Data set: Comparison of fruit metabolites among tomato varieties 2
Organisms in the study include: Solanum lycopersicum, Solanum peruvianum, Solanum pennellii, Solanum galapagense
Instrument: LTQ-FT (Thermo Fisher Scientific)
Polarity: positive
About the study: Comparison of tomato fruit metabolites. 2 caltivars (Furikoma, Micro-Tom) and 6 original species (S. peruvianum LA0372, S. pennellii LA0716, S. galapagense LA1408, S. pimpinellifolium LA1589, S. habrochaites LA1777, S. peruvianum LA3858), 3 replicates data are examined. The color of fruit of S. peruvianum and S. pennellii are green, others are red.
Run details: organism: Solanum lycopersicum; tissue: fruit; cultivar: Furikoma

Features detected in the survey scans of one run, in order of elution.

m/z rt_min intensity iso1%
307.083 7.53 3.8e4 -
380.031 7.58 9.7e4 17
308.091 7.58 5.8e4 -
377.041 7.61 4.6e4 -
307.083 7.61 3.8e4 -
249.206 7.64 4.7e4 -
380.032 7.78 8.8e4 -
235.180 7.80 1.9e5 -
308.091 7.94 2.5e5 12
308.091 8.02 2.1e5 -
379.038 8.08 4.4e4 13
235.181 8.14 1.9e5 15
249.206 8.16 4.6e4 -
249.206 8.25 4.5e4 -
235.180 8.28 2.0e5 15
308.091 8.28 9.0e4 -
235.180 8.66 2.0e5 16
249.206 8.66 4.3e4 -
235.180 8.80 1.9e5 -
810.914 8.80 1.8e5 -
308.091 8.89 6.5e4 -
380.032 9.06 8.6e4 -
810.413 9.09 2.0e5 41
249.206 9.12 4.4e4 -
308.091 9.15 7.7e4 -
308.091 9.27 6.3e4 -
249.206 9.30 4.0e4 -
235.180 9.59 2.0e5 -
348.070 9.77 4.6e5 -
308.091 9.80 2.1e6 10
500.118 9.80 2.8e5 16
342.085 9.80 4.3e4 -
234.060 9.83 7.4e4 -
210.061 9.83 5.0e4 -
409.019 9.86 5.0e4 -
402.087 9.86 3.7e4 -
380.032 9.89 9.0e4 -
249.206 9.93 4.4e4 -
235.180 10.02 2.0e5 -
1101.694 10.02 5.1e4 64
379.038 10.02 4.3e4 -
235.181 10.09 1.4e5 -
193.034 10.12 1.1e5 -
234.061 10.15 2.4e5 7
210.061 10.15 9.2e4 -
769.115 10.15 5.3e4 22
402.088 10.15 4.8e4 15
385.061 10.19 9.4e4 12
234.061 10.25 1.3e5 -
210.061 10.25 9.3e4 -
235.180 10.28 1.9e5 15
377.041 10.32 4.6e4 -
235.180 10.41 1.9e5 -
609.270 10.41 6.0e4 -
379.039 10.54 3.9e4 -
249.206 10.71 3.7e4 -
235.180 10.80 1.7e5 15
259.092 10.83 1.4e5 10
259.093 10.89 1.3e5 12
171.076 10.89 8.6e4 10
380.033 10.96 7.8e4 -
171.077 10.96 6.5e4 13
377.041 11.02 4.0e4 -
377.041 11.12 4.3e4 -
609.270 11.15 6.7e4 -
307.083 11.18 1.5e5 24
307.084 11.24 1.3e5 27
235.180 11.27 1.9e5 16
235.180 11.40 2.0e5 -
235.180 11.62 1.9e5 -
379.039 11.62 4.0e4 -
245.077 11.72 3.1e5 11
286.103 11.75 3.7e5 10
235.181 11.75 1.8e5 -
489.146 11.75 1.7e5 18
173.128 11.78 4.5e4 -
173.128 11.87 2.7e5 8
380.300 11.90 3.9e4 -
235.180 11.93 1.8e5 -
182.081 11.96 4.1e4 -
223.108 12.02 1.6e5 13
182.081 12.05 1.9e5 -
235.181 12.05 1.8e5 17
235.180 12.13 2.0e5 -
269.107 12.16 3.2e5 -
268.106 12.16 2.1e5 12
268.099 12.16 1.6e5 -
339.155 12.16 7.7e4 -
269.101 12.16 6.2e4 -
268.103 12.19 3.6e6 1
173.128 12.19 8.2e4 -
380.033 12.19 7.4e4 -
173.128 12.24 3.0e5 9
380.300 12.27 4.1e4 -
284.094 12.44 5.3e4 20
284.099 12.47 1.4e6 10
235.181 12.50 1.8e5 -
540.612 12.59 3.9e4 -
235.180 12.63 2.2e5 13
538.127 12.89 1.1e5 -
609.271 12.89 7.0e4 -
277.092 12.96 8.9e4 -
377.041 12.96 4.9e4 -
235.181 13.10 2.3e5 12
235.180 13.33 2.4e5 -
379.038 13.33 5.1e4 -
177.102 13.56 9.7e4 -
235.180 13.65 2.6e5 15
235.181 13.72 2.5e5 16
235.180 14.06 2.6e5 15
207.111 14.16 6.8e4 -
166.086 14.22 5.1e5 14
207.112 14.25 1.1e6 11
609.280 14.25 4.9e5 35
166.085 14.25 5.6e4 -
414.284 14.25 4.5e4 -
207.113 14.28 9.7e5 13
166.086 14.28 7.4e5 10
235.180 14.34 2.5e5 -
359.103 14.37 5.2e4 -
236.184 14.59 4.1e4 -
377.042 14.76 4.3e4 16
236.184 14.76 4.0e4 -
380.033 14.79 1.1e5 -
810.398 14.79 3.8e4 -
235.181 14.86 2.8e5 -
235.180 15.00 2.9e5 14
810.915 15.00 2.0e5 -
380.033 15.00 1.1e5 -
379.038 15.17 5.4e4 -
236.184 15.27 4.4e4 -
235.180 15.41 2.9e5 -
394.164 15.41 5.2e4 -
235.181 15.65 2.8e5 16
142.097 15.75 4.0e4 -
235.180 15.85 3.0e5 -
235.181 15.96 2.7e5 16
235.180 16.13 2.9e5 -
379.038 16.31 5.1e4 -
205.097 16.41 8.5e5 13
246.124 16.41 3.3e5 15
246.124 16.44 3.9e5 12
205.097 16.47 5.5e5 19
649.296 16.47 1.8e5 -
445.206 16.50 1.6e5 -
142.097 16.64 3.8e4 -
236.184 16.67 4.6e4 -
343.102 16.78 7.2e4 -
810.398 16.81 3.8e4 -
142.098 16.98 4.4e4 -
235.181 17.02 2.9e5 -
142.097 17.05 4.9e4 -
597.181 17.09 5.8e4 -
235.180 17.12 3.2e5 -
235.181 17.20 3.0e5 -
811.418 17.20 9.2e4 11
380.032 17.23 1.1e5 -
343.102 17.23 7.7e4 -
379.038 17.23 5.7e4 -
236.184 17.34 3.9e4 -
236.184 17.40 4.8e4 -
327.107 17.50 8.7e4 -
344.134 17.50 7.7e4 -
142.097 17.50 4.3e4 -
355.102 17.67 1.4e5 13
380.033 17.71 1.1e5 -
235.180 17.74 3.2e5 1
406.164 17.74 4.3e4 15
811.918 17.74 3.9e4 -
380.032 18.02 1.1e5 -
235.180 18.06 3.3e5 15
810.398 18.10 4.0e4 -
235.181 18.38 3.2e5 14
377.041 18.38 6.2e4 -
623.807 18.52 1.4e5 60
790.458 18.52 1.0e5 -
380.032 18.60 1.2e5 17
376.038 18.63 3.8e5 -
378.035 18.63 3.7e5 -
235.180 18.63 3.5e5 13
810.414 18.63 2.3e5 -
387.201 18.67 6.7e4 -
236.184 18.85 4.4e4 -
235.180 18.95 3.3e5 15
743.174 19.03 7.1e4 -
743.202 19.06 1.7e6 33
376.039 19.06 3.3e5 -
716.833 19.16 8.9e4 65
378.035 19.35 3.6e5 14
235.180 19.35 3.4e5 15
644.812 19.35 1.7e5 63
142.097 19.35 5.6e4 -
235.181 19.46 3.5e5 15
810.427 19.52 1.5e5 82
1270.563 19.52 9.8e4 99
142.098 19.52 7.1e4 -
380.035 19.52 6.1e4 -
635.809 19.55 1.7e6 60
814.462 19.55 1.4e6 46
1270.619 19.55 9.6e5 100
609.287 19.55 2.4e5 35
1272.126 19.55 2.1e5 -
554.783 19.55 1.9e5 39
644.323 19.55 1.8e5 61
457.157 19.55 1.7e5 15
652.410 19.55 1.6e5 33
1108.568 19.55 5.3e4 -
436.856 19.55 3.9e4 -
619.212 19.55 3.7e4 -
376.038 19.65 3.9e5 -
609.270 19.65 7.6e4 -
379.039 19.65 5.5e4 -
142.098 19.77 7.0e4 -
236.184 19.77 5.1e4 -
534.783 19.80 2.7e5 -
543.296 19.80 1.9e5 -
612.411 19.80 1.6e5 -
534.775 19.80 6.6e4 -
594.401 19.80 4.9e4 -
473.202 19.88 1.4e5 -
490.228 19.88 5.7e4 -
554.775 19.91 5.0e4 -
235.180 19.95 3.7e5 12
652.406 19.95 2.4e5 -
555.282 19.95 1.9e5 -
1108.556 19.95 1.8e5 58
599.198 19.95 1.3e5 -
563.294 19.95 1.0e5 46
457.156 19.95 4.8e4 -
378.035 19.98 3.8e5 16
533.775 20.02 2.1e5 52
610.395 20.02 1.5e5 31
542.289 20.02 1.2e5 -
611.160 20.12 6.9e5 27
376.039 20.12 3.3e5 -
525.778 20.12 9.2e4 -
1050.549 20.12 7.5e4 50
594.400 20.12 6.8e4 -
533.259 20.19 5.7e4 27
236.184 20.22 4.9e4 -
142.098 20.33 4.7e4 -
235.181 20.36 3.0e5 -
473.201 20.43 1.6e5 -
236.184 20.47 5.2e4 -
142.098 20.61 4.7e4 -
235.180 20.65 3.3e5 -
1108.552 20.68 9.5e4 -
554.780 20.68 9.5e4 67
652.405 20.68 8.1e4 -
841.349 20.68 4.4e4 -
810.397 20.72 3.9e4 -
142.098 20.93 5.7e4 -
235.180 21.00 3.3e5 15
841.349 21.07 2.6e5 46
236.184 21.33 4.6e4 -
380.032 21.40 1.2e5 -
236.184 21.51 4.9e4 -
665.281 21.58 5.8e4 -
695.292 21.66 8.0e4 -
609.271 21.66 7.2e4 -
841.349 21.70 8.1e4 40
540.946 21.77 4.9e4 -
377.041 21.92 6.4e4 -
379.038 21.92 6.0e4 12
235.181 21.95 3.1e5 -
291.097 22.13 6.0e4 -
1034.553 22.23 3.7e5 55
517.780 22.23 2.5e5 51
578.405 22.23 2.5e5 35
526.293 22.23 1.1e5 50
457.155 22.23 4.4e4 -
1034.524 22.26 6.3e4 -
236.184 22.26 5.7e4 -
380.033 22.39 1.1e5 -
609.270 22.39 7.4e4 -
235.180 22.43 3.7e5 -
956.436 22.43 8.7e4 116
142.097 22.43 7.1e4 -
776.955 22.43 5.8e4 -
776.755 22.43 4.8e4 -
777.156 22.43 4.2e4 -
970.943 22.43 4.1e4 -
970.693 22.43 3.7e4 87
765.552 22.46 1.9e5 -
765.351 22.46 1.7e5 20
765.752 22.46 1.4e5 -
956.687 22.46 1.2e5 58
765.952 22.46 1.1e5 -
766.153 22.46 8.6e4 -
765.151 22.46 8.1e4 -
956.185 22.46 4.0e4 -
376.038 22.49 3.9e5 16
834.378 22.49 3.7e4 -
235.181 22.60 3.1e5 -
379.038 22.63 5.5e4 -
235.180 22.66 3.7e5 -
540.612 22.74 6.6e4 -
235.181 22.91 3.3e5 -
379.038 22.97 6.6e4 -
142.097 23.01 6.8e4 -
457.207 23.04 1.6e5 20
380.032 23.04 1.2e5 -
679.297 23.14 1.4e5 44
380.033 23.14 1.1e5 -
1094.489 23.20 1.0e5 -
142.098 23.20 8.4e4 -
1093.246 23.23 1.7e6 74
1092.993 23.23 1.1e6 185
1093.459 23.23 1.4e5 -
236.184 23.23 4.8e4 -
609.288 23.26 2.8e5 38
1093.958 23.26 5.1e4 -
1093.044 23.26 4.4e4 -
810.932 23.29 1.2e5 -
142.098 23.29 9.7e4 -
380.036 23.29 7.2e4 -
1093.432 23.29 6.3e4 -
1136.279 23.32 1.2e5 -
235.181 23.35 3.8e5 14
1135.528 23.35 1.1e5 154
1107.499 23.38 1.0e6 76
1107.250 23.38 7.0e5 145
1107.002 23.38 2.6e5 -
377.042 23.38 5.7e4 -
1107.963 23.38 5.1e4 -
235.179 23.38 4.3e4 -
1107.213 23.41 4.7e4 145
679.297 23.47 1.1e6 33
680.288 23.47 5.4e4 -
266.232 23.47 4.0e4 -
679.310 23.49 5.6e4 30
235.180 23.52 3.7e5 -
457.207 23.52 1.9e5 20
236.184 23.66 4.8e4 -
235.180 23.85 3.4e5 15
142.097 24.21 5.7e4 -
235.180 24.25 3.3e5 -
142.097 24.36 6.1e4 -
236.184 24.47 4.7e4 -
142.097 24.54 6.0e4 8
235.181 24.76 3.2e5 15
235.180 24.83 3.4e5 15
807.343 24.83 6.2e4 45
142.097 24.91 6.2e4 -
224.185 25.01 1.6e5 8
207.159 25.04 9.3e4 -
252.217 25.04 3.7e4 -
235.181 25.18 3.4e5 -
807.343 25.18 7.6e4 48
235.180 25.22 3.3e5 -
142.097 25.22 6.2e4 -
235.180 25.44 3.5e5 -
142.098 25.58 5.1e4 12
235.180 25.80 3.4e5 14
142.097 25.80 5.8e4 -
540.612 25.84 6.9e4 -
236.184 26.02 5.4e4 -
235.181 26.16 3.3e5 12
236.184 26.26 4.8e4 -
236.184 26.40 5.1e4 -
541.264 26.43 8.2e4 -
235.181 26.53 3.5e5 -
235.180 26.60 3.4e5 -
379.038 26.63 6.2e4 -
235.181 26.70 3.1e5 -
142.097 26.80 5.2e4 -
235.181 26.84 3.2e5 -
142.098 27.01 5.2e4 -
235.181 27.04 3.3e5 15
142.098 27.18 4.7e4 -
236.184 27.21 5.0e4 -
235.180 27.31 3.7e5 -
379.038 27.31 6.1e4 -
235.180 27.41 3.5e5 -
235.180 27.72 3.4e5 15
142.098 27.93 4.3e4 -
235.181 28.03 3.4e5 -
142.097 28.10 5.0e4 -
235.180 28.17 3.5e5 16
379.038 28.17 6.4e4 8
273.075 28.33 4.9e5 16
380.033 28.44 1.1e5 -
142.097 28.44 5.1e4 -
235.180 28.58 3.7e5 -
379.038 28.82 6.1e4 -
236.184 28.82 5.2e4 -
142.097 28.85 4.8e4 -
236.184 29.03 4.8e4 -
235.180 29.13 3.7e5 14
236.184 29.23 5.5e4 5
609.270 29.40 7.6e4 -
142.097 29.51 4.6e4 -
379.038 29.68 6.6e4 12
142.097 29.74 4.9e4 -
235.180 29.78 3.4e5 15
142.098 29.82 3.9e4 -
379.038 29.92 6.1e4 -
235.180 29.95 3.6e5 15
235.181 30.16 3.5e5 15
142.097 30.16 4.4e4 -
